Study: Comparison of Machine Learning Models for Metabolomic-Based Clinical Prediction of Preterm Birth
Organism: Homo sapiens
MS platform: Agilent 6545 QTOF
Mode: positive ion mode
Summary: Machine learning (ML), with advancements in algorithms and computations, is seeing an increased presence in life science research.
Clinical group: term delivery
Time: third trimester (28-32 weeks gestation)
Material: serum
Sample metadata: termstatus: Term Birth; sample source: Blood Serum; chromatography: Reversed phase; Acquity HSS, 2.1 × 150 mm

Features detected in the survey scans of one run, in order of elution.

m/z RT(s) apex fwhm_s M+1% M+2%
227.161 322 3.8e2 2 - -
153.091 322 8.1e2 11 - -
281.135 323 5.8e2 15 - -
228.129 323 3.8e2 4 - -
275.088 323 3.8e2 2 - -
112.084 323 3.7e2 8 - -
163.073 323 3.6e2 2 - -
719.444 323 3.5e2 4 - -
209.048 323 9.2e2 8 - -
266.046 323 3.7e2 5 - -
608.375 323 3.7e2 2 - -
167.038 324 4.1e2 6 - -
115.961 324 3.3e2 14 - -
218.211 324 1.8e3 3 - -
215.065 324 1.8e3 10 - -
293.135 324 6.7e2 11 - -
223.130 324 1.7e3 3 - -
207.099 324 1.4e3 4 - -
311.145 324 4.9e2 9 - -
277.140 324 4.2e2 8 - -
291.118 324 3.8e2 7 - -
272.186 325 8.7e2 3 - -
197.117 325 1.1e3 3 - -
179.106 325 3.2e2 4 - -
619.750 325 1.1e3 3 67 -
213.121 325 7.4e2 3 - -
197.078 325 6.0e2 5 - -
630.741 325 5.5e2 3 59 -
88.509 325 3.5e2 12 - -
646.708 326 3.5e2 3 - -
638.723 326 1.3e3 3 59 -
91.504 326 4.4e2 22 - -
523.307 326 1.1e3 7 - -
107.070 327 6.5e2 4 - -
145.017 327 3.8e2 2 - -
247.086 327 9.0e2 4 - -
101.043 327 5.5e2 3 - -
286.200 327 3.3e2 2 - -
221.078 327 6.7e2 5 - -
183.101 327 3.2e2 2 - -
373.182 328 8.5e2 3 - -
493.260 328 3.8e2 6 - -
425.300 328 1.3e3 3 - -
241.104 328 8.6e2 4 - -
183.081 328 3.7e2 3 - -
299.182 329 5.3e2 15 - -
327.176 329 3.5e2 8 - -
227.162 329 3.5e2 2 - -
223.169 329 7.8e2 4 - -
241.204 329 7.5e2 3 - -
123.081 329 1.0e3 4 - -
146.980 329 6.1e2 53 - -
608.376 329 4.0e2 3 - -
235.095 329 3.2e2 5 - -
95.086 329 3.2e2 3 - -
191.068 330 2.0e3 4 - -
343.171 330 1.5e3 4 - -
125.541 330 9.5e2 12 - -
213.049 330 3.7e2 1 - -
300.252 330 3.5e2 2 - -
182.190 330 7.9e2 3 - -
309.166 330 3.4e2 9 - -
131.929 330 3.2e2 5 - -
273.168 330 1.9e3 3 - -
283.050 330 5.0e2 3 - -
211.093 331 1.7e3 3 - -
233.075 331 1.5e3 3 - -
139.006 331 8.1e2 3 - -
171.101 331 7.0e2 5 - -
268.085 331 6.0e2 3 - -
180.033 331 5.2e2 3 - -
165.067 331 4.9e2 3 - -
208.086 331 4.5e2 2 - -
227.059 331 1.6e3 3 - -
227.125 331 1.0e3 6 - -
284.057 331 7.9e2 3 - -
214.143 331 5.1e2 3 - -
253.104 331 4.9e2 10 - -
125.095 331 4.2e2 12 - -
134.547 331 1.7e3 4 - -
567.333 331 6.0e2 6 - -
223.093 332 9.5e2 6 - -
497.308 332 3.6e2 4 - -
233.138 332 5.4e2 4 - -
115.961 332 3.2e2 2 - -
263.125 332 3.2e2 6 - -
215.127 332 9.8e2 4 - -
277.102 333 6.6e2 4 - -
291.119 333 3.5e2 5 - -
156.560 333 4.3e2 5 - -
69.994 333 4.4e2 29 - -
375.198 333 3.7e2 8 - -
225.146 334 6.0e2 5 - -
297.130 334 3.2e2 3 - -
234.993 334 4.3e2 2 - -
217.989 335 9.3e2 4 - -
269.136 335 1.6e3 11 - -
202.017 335 1.2e3 3 - -
283.151 335 1.1e3 4 - -
131.929 335 3.3e2 4 - -
160.991 335 2.0e3 3 - -
235.154 335 1.4e3 5 - -
239.125 335 8.3e2 5 - -
208.035 335 6.3e2 3 - -
137.054 335 4.4e2 4 - -
285.130 335 3.2e2 6 - -
197.115 336 8.5e2 6 - -
213.073 336 4.2e2 3 - -
262.987 336 4.0e2 3 - -
101.060 336 1.0e3 6 - -
208.130 336 4.5e2 7 - -
345.188 337 4.4e2 11 - -
611.360 337 3.9e2 6 - -
205.083 337 1.0e3 10 - -
245.174 337 6.1e2 3 - -
321.129 337 3.9e2 11 - -
155.038 337 3.3e2 3 - -
86.517 338 6.0e2 5 - -
136.056 338 5.2e2 4 - -
292.070 338 1.6e3 4 - -
235.092 338 1.2e3 5 - -
71.085 338 1.1e3 4 - -
465.200 338 7.7e2 3 - -
202.113 338 5.2e2 2 - -
351.110 338 5.1e2 3 - -
156.068 338 5.1e2 4 - -
434.158 338 4.9e2 2 - -
238.142 338 4.8e2 3 - -
307.151 338 4.8e2 10 - -
112.991 338 4.0e2 4 - -
211.131 338 3.6e2 3 - -
290.043 338 3.2e2 3 - -
191.128 338 1.9e3 3 - -
161.065 338 1.0e3 4 - -
218.087 338 8.6e2 3 - -
217.081 338 8.4e2 4 - -
285.065 338 7.9e2 4 - -
291.051 338 4.6e2 4 - -
201.097 338 3.9e2 2 - -
482.190 338 3.8e2 2 - -
172.028 339 1.5e3 4 - -
109.100 339 6.8e2 4 - -
281.099 339 4.5e2 9 - -
117.091 339 5.2e2 3 - -
419.224 339 4.2e2 9 - -
97.969 339 4.2e2 46 - -
126.549 339 3.2e2 3 - -
177.088 340 1.1e3 4 - -
186.221 340 1.0e3 4 - -
311.146 340 3.6e2 6 - -
184.206 340 6.4e2 3 - -
167.117 340 3.3e2 4 - -
234.112 341 7.5e2 4 - -
142.122 341 5.0e2 7 - -
235.130 341 4.2e2 3 - -
181.120 342 4.2e2 5 - -
239.162 342 5.9e2 14 - -
207.159 343 8.3e2 3 - -
267.156 344 5.2e2 7 - -
247.154 344 3.5e2 2 - -
333.144 344 1.2e3 4 - -
463.250 345 4.6e2 7 - -
263.125 345 3.7e2 5 - -
250.141 345 3.6e2 3 - -
307.150 345 3.7e2 6 - -
227.164 346 4.5e2 2 - -
88.509 346 3.3e2 2 - -
253.140 346 1.5e3 5 - -
251.135 346 5.8e2 2 - -
135.117 346 5.7e2 3 - -
315.176 346 4.0e2 4 - -
153.128 346 1.1e3 3 - -
263.184 346 4.0e2 2 - -
91.504 346 3.9e2 11 - -
355.126 346 3.9e2 3 - -
151.070 347 7.7e2 3 - -
310.200 347 5.0e2 4 - -
210.112 347 1.9e3 3 - -
98.984 347 1.1e3 4 - -
122.096 347 3.6e2 2 - -
301.161 347 3.3e2 6 - -
537.323 348 1.5e3 8 25 -
309.227 348 3.8e2 5 - -
142.976 348 4.4e2 9 - -
169.086 348 3.4e2 7 - -
421.222 348 4.5e2 3 - -
69.994 348 3.8e2 11 - -
88.509 348 3.3e2 2 - -
238.142 349 5.5e2 3 - -
309.130 349 4.8e2 4 - -
200.128 349 4.5e2 3 - -
274.141 349 9.5e2 4 - -
265.104 349 6.1e2 4 - -
157.083 349 3.4e2 2 - -
241.140 350 1.3e3 5 - -
290.044 350 1.1e3 8 - -
314.231 350 7.8e2 3 - -
269.099 350 6.0e2 7 - -
327.176 350 4.2e2 7 - -
311.145 350 1.0e3 4 35 -
